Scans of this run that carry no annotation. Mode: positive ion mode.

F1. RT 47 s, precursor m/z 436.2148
105.071=38
106.078=6
122.055=4
122.097=100
123.104=8
172.082=2
182.087=3
200.216=2
233.137=3
236.108=2
247.122=4
337.110=13

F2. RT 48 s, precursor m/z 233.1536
85.029=32
86.098=7
101.075=6
104.039=7
120.073=11
122.088=8
132.099=6
144.104=10
148.106=9
149.013=5
159.099=23
167.091=9
173.039=9
173.099=10
187.029=10
187.089=9
187.137=7
201.036=6
207.056=8
215.096=11
215.139=15
233.150=100

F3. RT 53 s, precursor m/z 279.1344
86.048=20
109.093=20
116.044=30
116.070=38
120.081=52
122.092=18
123.050=21
132.038=20
136.077=60
146.122=22
163.150=18
179.163=20
189.070=24
196.069=17
206.003=19
211.112=17
215.137=23
246.084=17
260.142=23
263.071=17
263.098=26
279.131=100

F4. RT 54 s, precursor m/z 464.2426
105.069=34
116.070=5
122.096=100
130.063=5
132.080=5
132.099=5
147.122=5
160.040=5
173.066=4
203.043=5
223.061=5
253.023=5
271.151=7
274.070=4
310.141=4
347.133=6
361.134=5
365.077=5
367.067=5
373.139=7
462.156=5
462.246=12

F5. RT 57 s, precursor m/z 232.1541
122.070=13
125.092=8
130.045=10
130.096=10
132.088=8
144.101=10
159.074=8
165.045=7
170.052=15
173.091=10
179.041=8
185.103=9
186.131=13
188.118=8
199.111=9
204.128=10
209.047=8
213.023=7
215.018=8
215.150=14
230.142=5
232.157=100

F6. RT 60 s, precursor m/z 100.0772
100.077=100

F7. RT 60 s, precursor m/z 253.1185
87.049=19
102.098=19
120.083=8
122.037=13
155.065=20
160.991=16
166.087=44
167.085=13
178.112=14
232.027=26
235.092=18
235.113=17
238.971=15
253.120=100

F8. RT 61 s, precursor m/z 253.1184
120.079=17
157.127=22
166.083=49
167.084=18
168.055=18
171.147=15
195.101=8
207.090=10
219.212=14
229.007=13
235.089=27
253.120=100

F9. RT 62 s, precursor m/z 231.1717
85.022=5
85.031=6
86.081=7
86.096=14
113.048=4
118.088=3
132.081=8
168.134=3
173.087=8
178.124=6
185.064=10
185.164=11
194.154=11
197.082=8
205.097=8
211.074=2
212.164=8
213.098=9
231.170=100

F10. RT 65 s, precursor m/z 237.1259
145.997=7
166.066=33
166.088=66
167.066=31
237.124=100

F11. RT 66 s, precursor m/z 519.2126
116.066=5
132.084=6
146.050=5
147.049=4
172.114=6
173.039=6
188.072=59
196.137=4
203.150=4
205.093=100
206.062=7
206.098=13
207.080=9
217.082=4
250.864=7
273.073=5
288.185=5
290.116=6
337.113=12
341.217=5
365.117=5
402.231=5

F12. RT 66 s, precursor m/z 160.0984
90.041=34
90.056=100
104.068=19
114.085=31
132.960=38
160.095=73

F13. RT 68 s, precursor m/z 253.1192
106.047=42
118.058=51
120.059=24
120.075=70
160.003=68
163.158=64
166.078=100
167.081=42
167.141=76
175.126=44
185.103=49
187.016=66
188.103=33
207.055=45
207.099=73
234.116=43
235.080=58
235.105=61
235.144=40

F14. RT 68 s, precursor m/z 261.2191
86.095=40
128.106=100
132.103=78
144.906=20
147.115=48
157.135=75
167.001=11
185.168=48
190.152=35
198.129=72
199.090=39
226.190=33
242.174=56
242.199=35
245.129=45
245.236=40

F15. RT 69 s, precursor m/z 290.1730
76.058=12
86.097=11
131.082=56
132.084=11
132.104=41
133.109=9
159.043=18
159.077=100
160.086=18
185.165=13
203.139=17
213.151=11
227.088=10
227.144=17
228.124=17
231.172=9
254.127=11
261.039=10
261.212=12
271.225=14
272.139=13
273.098=12

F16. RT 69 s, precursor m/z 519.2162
146.047=7
149.050=6
169.091=6
170.064=6
175.136=6
188.069=68
188.227=4
189.015=5
204.066=19
205.021=10
205.095=100
206.097=17
207.115=5
235.093=8
248.862=6
288.815=5
336.131=4
337.082=6
337.116=9
403.128=5
460.291=4
517.218=5

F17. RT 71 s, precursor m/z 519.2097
133.060=6
146.063=5
147.039=4
159.095=5
174.147=6
175.085=4
175.143=5
180.104=4
182.921=4
188.073=99
189.068=9
204.062=7
205.040=15
205.100=100
206.103=18
244.173=7
285.060=4
300.109=4
335.130=4
368.024=4
480.517=6
519.209=5

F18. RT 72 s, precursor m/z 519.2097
95.003=7
102.060=8
147.064=7
180.099=8
187.986=7
188.031=14
188.072=100
189.074=18
198.031=6
203.180=7
205.038=14
205.095=97
206.098=18
207.103=9
207.136=6
219.101=6
245.080=8
276.087=6
277.064=6
337.114=12
344.151=6
365.137=6

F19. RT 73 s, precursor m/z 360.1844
105.022=6
107.053=10
129.096=9
144.076=6
144.106=8
163.076=100
164.075=15
183.101=13
196.095=7
200.095=9
231.098=9
261.149=11
270.068=8
279.052=6
295.176=5
303.119=7
305.203=8
319.203=9
339.208=11
342.203=9
360.182=7

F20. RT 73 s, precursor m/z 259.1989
100.066=100
125.090=77
132.105=80
141.118=68
142.079=52
178.162=55
179.162=17
181.134=35
186.044=66
213.119=68
217.014=83
218.087=54
226.105=70
232.910=69
242.144=62
242.177=97
244.035=56

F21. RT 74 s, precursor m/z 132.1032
86.097=22
113.059=40
132.103=100

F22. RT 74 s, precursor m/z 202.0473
88.042=100
129.141=56
137.061=68
144.108=62
156.132=59
184.132=81
184.167=53
185.082=77
186.078=42
199.054=64

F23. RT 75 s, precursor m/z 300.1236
86.101=4
105.075=7
132.046=13
132.073=6
163.059=6
165.077=5
175.072=10
182.081=4
190.082=6
200.966=5
213.157=6
230.088=4
239.042=6
239.137=5
239.242=6
250.012=4
268.134=8
272.103=6
281.107=6
283.199=9
284.136=8
300.125=100

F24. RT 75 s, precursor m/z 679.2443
132.077=2
205.092=5
245.077=3
291.064=3
337.044=6
337.105=67
338.100=9
339.089=3
339.124=4
365.135=100
366.138=24
367.102=2
367.137=9
367.172=3
429.035=2
446.185=2
463.194=2
466.325=3
518.192=3
520.276=3
583.196=2
677.299=3

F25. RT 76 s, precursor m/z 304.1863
123.083=22
125.103=24
127.087=23
132.072=21
146.105=22
159.082=21
173.071=38
173.090=100
180.118=22
181.041=35
183.079=24
185.087=25
186.164=28
186.998=31
188.057=26
188.096=34
197.125=27
197.169=31
205.096=82
214.165=26
286.123=18
287.194=21

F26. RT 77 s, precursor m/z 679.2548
147.192=3
151.037=3
204.053=4
209.090=3
212.061=2
243.089=2
264.019=2
266.019=2
272.136=3
337.106=43
338.112=13
339.106=2
339.138=2
363.170=2
365.058=6
365.139=100
366.128=16
367.143=9
396.047=3
399.017=2

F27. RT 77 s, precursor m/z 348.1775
87.101=26
96.042=19
113.035=26
123.057=23
143.093=17
149.041=31
176.115=25
188.056=22
189.077=20
197.133=22
199.113=23
205.105=38
217.085=100
253.111=22
261.104=33
285.121=19
305.083=29
311.147=20
327.052=23
329.218=22
333.103=22
346.197=23

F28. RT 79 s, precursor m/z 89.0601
89.039=21
89.058=100

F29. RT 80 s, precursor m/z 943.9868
298.991=18
419.083=11
513.269=4
575.507=16
630.370=4
710.938=7
744.200=8
782.198=8
783.139=8
790.054=8
858.039=5
901.952=10
937.767=8
942.297=9
943.987=100

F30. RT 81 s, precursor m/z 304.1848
127.092=16
130.053=18
133.104=13
143.110=40
145.092=35
159.112=14
163.025=27
173.091=100
185.129=16
188.016=17
188.076=20
197.114=13
197.178=16
199.067=24
208.135=15
213.149=28
223.129=16
233.142=58
251.080=26
252.071=16
270.172=20
285.087=19

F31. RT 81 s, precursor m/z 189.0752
98.985=30
118.068=29
144.080=91
146.038=43
146.058=100
170.064=64
172.022=28
189.076=58

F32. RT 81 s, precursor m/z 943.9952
141.120=2
151.895=36
228.267=4
253.092=11
372.967=9
414.113=8
448.337=4
453.966=7
457.939=5
528.000=3
570.090=11
575.149=4
621.099=7
663.874=7
749.335=7
749.868=4
784.288=11
852.152=7
924.483=3
928.771=5
943.986=100

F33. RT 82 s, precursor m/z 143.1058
84.092=7
85.042=6
97.074=8
97.094=7
107.089=16
114.091=3
115.110=4
125.062=6
125.086=27
126.105=7
143.109=100

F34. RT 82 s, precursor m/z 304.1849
132.050=16
132.098=17
163.038=20
173.094=100
174.088=15
181.038=16
184.108=13
188.076=23
197.141=16
214.117=19
225.122=16
233.066=12
233.141=11
240.153=15
243.132=18
251.078=32
253.062=15
253.119=14
259.064=12
260.109=12
285.020=17
285.083=12

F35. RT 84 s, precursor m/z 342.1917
105.031=13
116.073=6
163.028=3
163.074=45
164.081=5
180.101=2
181.081=4
182.037=3
182.085=5
183.101=100
184.106=4
231.135=2
273.075=2
313.192=2
318.010=2
340.074=2

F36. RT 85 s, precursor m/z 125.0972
84.956=100
110.687=34

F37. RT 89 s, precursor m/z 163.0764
105.031=66
145.065=24
146.089=13
163.078=100

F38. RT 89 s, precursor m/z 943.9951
161.876=3
174.999=6
175.038=12
337.108=8
433.945=6
498.464=6
530.209=3
544.128=6
576.143=3
630.824=6
663.341=3
677.936=3
724.027=6
755.625=5
783.201=5
845.480=5
905.129=3
931.436=3
944.005=100

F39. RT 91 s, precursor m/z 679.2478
181.081=2
195.042=3
336.852=3
337.106=64
338.098=11
365.134=100
365.206=4
366.140=23
486.079=2

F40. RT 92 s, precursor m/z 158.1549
88.073=16
90.054=21
100.115=12
106.986=27
111.083=23
118.086=22
129.147=19
139.115=12
141.090=18
142.086=25
146.964=13
158.151=100

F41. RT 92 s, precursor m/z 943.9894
133.099=46
182.085=100
281.083=74
286.124=62
304.116=52
334.993=62
349.075=49
379.947=52
422.954=55
454.153=49
455.192=61
477.150=58
483.176=93
515.995=54
565.935=68
582.259=64
649.170=61
664.367=55
701.924=61
717.415=90
815.023=96
847.273=45

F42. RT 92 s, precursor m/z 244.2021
126.027=14
137.098=11
155.117=15
170.057=11
173.112=18
181.077=19
183.173=15
184.119=14
185.080=5
200.122=18
207.076=16
209.159=24
217.058=16
225.103=15
226.197=16
228.127=18
229.046=16
234.065=21
244.199=100

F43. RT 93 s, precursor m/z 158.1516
88.116=15
97.070=9
112.110=17
114.083=13
115.113=10
118.060=12
141.094=13
158.154=100

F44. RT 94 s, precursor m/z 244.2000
82.949=14
88.109=10
109.091=21
111.109=13
132.063=19
143.101=14
144.081=12
166.050=10
173.068=10
186.006=9
191.075=11
196.106=17
199.136=18
215.057=11
217.067=13
227.082=31
227.139=13
228.163=11
234.080=16
235.010=17
235.098=9
244.201=100

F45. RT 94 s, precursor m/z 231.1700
100.077=4
105.025=3
116.048=2
116.063=2
117.064=2
130.068=2
132.098=2
154.996=2
170.096=2
183.096=2
185.162=3
185.177=2
186.158=2
189.112=2
196.083=3
202.046=3
212.040=2
213.032=3
213.154=6
214.146=2
215.179=2
231.171=100

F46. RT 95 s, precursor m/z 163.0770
98.094=10
105.037=24
130.073=10
140.975=6
144.135=9
145.071=9
145.089=10
146.084=10
157.811=8
163.079=100

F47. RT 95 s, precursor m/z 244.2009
84.074=23
107.086=12
132.100=15
136.934=16
144.080=18
164.065=19
173.103=13
175.961=12
177.001=16
182.059=23
185.077=19
199.060=24
200.051=15
200.133=18
202.188=13
203.036=51
219.156=22
227.081=16
228.138=17
234.105=22
235.086=34
244.203=100

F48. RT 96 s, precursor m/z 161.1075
95.086=8
114.091=5
118.082=5
135.135=3
143.073=8
144.084=100
145.085=16

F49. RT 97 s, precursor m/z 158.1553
84.076=6
85.087=11
88.079=7
97.069=11
97.079=8
97.104=7
98.020=9
100.054=9
102.096=2
115.111=14
123.082=11
141.096=24
142.086=7
144.092=11
158.153=100

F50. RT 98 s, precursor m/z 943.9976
277.809=4
387.170=12
400.192=10
418.051=11
423.113=13
444.098=8
486.928=3
492.928=11
530.159=11
569.091=7
579.285=5
582.899=7
604.081=9
607.143=12
614.141=10
656.902=5
657.971=9
745.073=7
781.415=12
902.058=7
921.997=14
944.003=100

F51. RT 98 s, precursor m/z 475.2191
98.065=9
132.103=12
144.052=11
144.078=23
145.062=9
149.052=12
160.985=10
161.061=16
161.109=100
162.111=19
162.155=10
163.079=18
169.059=9
236.074=9
256.086=12
293.059=10
317.164=11
353.220=9
366.152=10
370.072=9
458.230=12
473.174=9

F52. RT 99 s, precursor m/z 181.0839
85.105=9
99.949=7
123.046=10
141.159=7
159.964=9
164.117=11
181.080=100

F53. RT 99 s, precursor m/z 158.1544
84.083=32
88.081=23
98.094=20
99.061=19
110.102=18
115.107=27
119.085=19
128.074=37
129.138=10
130.075=18
130.087=20
131.079=4
141.089=31
142.118=13
158.156=100

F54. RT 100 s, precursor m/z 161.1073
124.080=9
142.083=10
144.082=100
161.107=18

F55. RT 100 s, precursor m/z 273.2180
86.086=8
88.029=6
100.072=7
103.126=6
106.055=8
142.091=7
157.087=6
189.951=6
199.041=5
211.148=6
227.097=8
227.216=6
228.152=9
229.097=11
229.154=8
234.156=7
236.155=6
238.054=7
238.118=5
254.145=8
270.173=6
273.218=100

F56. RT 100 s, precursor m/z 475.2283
128.068=13
132.087=12
144.080=64
157.095=17
160.153=19
161.056=13
161.107=100
164.083=12
186.923=16
187.108=19
203.118=21
231.146=11
254.079=11
284.087=12
286.141=13
302.969=11
317.112=24
337.087=17
359.070=15
453.274=15
456.183=13
470.204=19

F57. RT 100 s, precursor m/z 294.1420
86.098=54
101.083=17
110.075=13
120.080=15
121.059=12
142.085=14
156.071=17
166.081=100
173.119=13
178.089=11
180.074=14
180.116=21
197.067=17
204.118=20
205.027=13
208.134=11
212.156=20
275.142=12
278.098=12
281.093=11
292.042=11
292.273=11

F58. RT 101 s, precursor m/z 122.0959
105.072=100

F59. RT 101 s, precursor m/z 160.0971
86.046=13
86.104=7
98.093=9
99.043=9
99.096=3
99.976=6
101.081=11
115.079=9
115.111=16
116.106=7
128.056=6
141.095=14
141.983=5
142.063=7
142.087=13
143.945=8
144.076=29
160.097=100

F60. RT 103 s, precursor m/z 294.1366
86.062=16
86.082=23
86.091=20
101.065=25
103.128=17
110.071=17
120.070=16
121.082=17
129.068=16
130.046=18
132.104=18
136.071=21
138.060=20
149.061=17
155.146=21
166.047=26
166.085=100
179.066=23
197.004=20
259.122=18
273.073=21
278.113=27

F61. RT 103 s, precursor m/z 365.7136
86.096=5
129.100=5
157.092=7
185.094=13
185.164=100
186.171=5
206.061=8
213.114=6
213.162=96
214.140=6
214.172=9
238.119=6
257.133=8
262.137=28
263.144=5
280.171=6
284.120=12
300.166=6
300.198=12
333.176=15
357.243=5
365.715=6

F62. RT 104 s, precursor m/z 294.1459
86.969=29
102.052=19
120.080=23
129.068=50
149.095=21
158.112=19
166.050=32
166.083=100
167.081=19
181.110=19
182.092=20
186.105=28
186.126=25
195.060=19
197.103=21
211.151=26
231.123=20
233.082=30
250.009=21
252.979=20
254.161=20
273.209=39

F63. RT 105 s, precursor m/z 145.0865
117.076=66
123.124=100

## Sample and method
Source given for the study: environmental samples
MS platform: maXis
Treatment: cadaver decomposition
Setting: semi-arid steppe facility
Method: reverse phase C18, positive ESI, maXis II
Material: soil swab near human cadaver
Title: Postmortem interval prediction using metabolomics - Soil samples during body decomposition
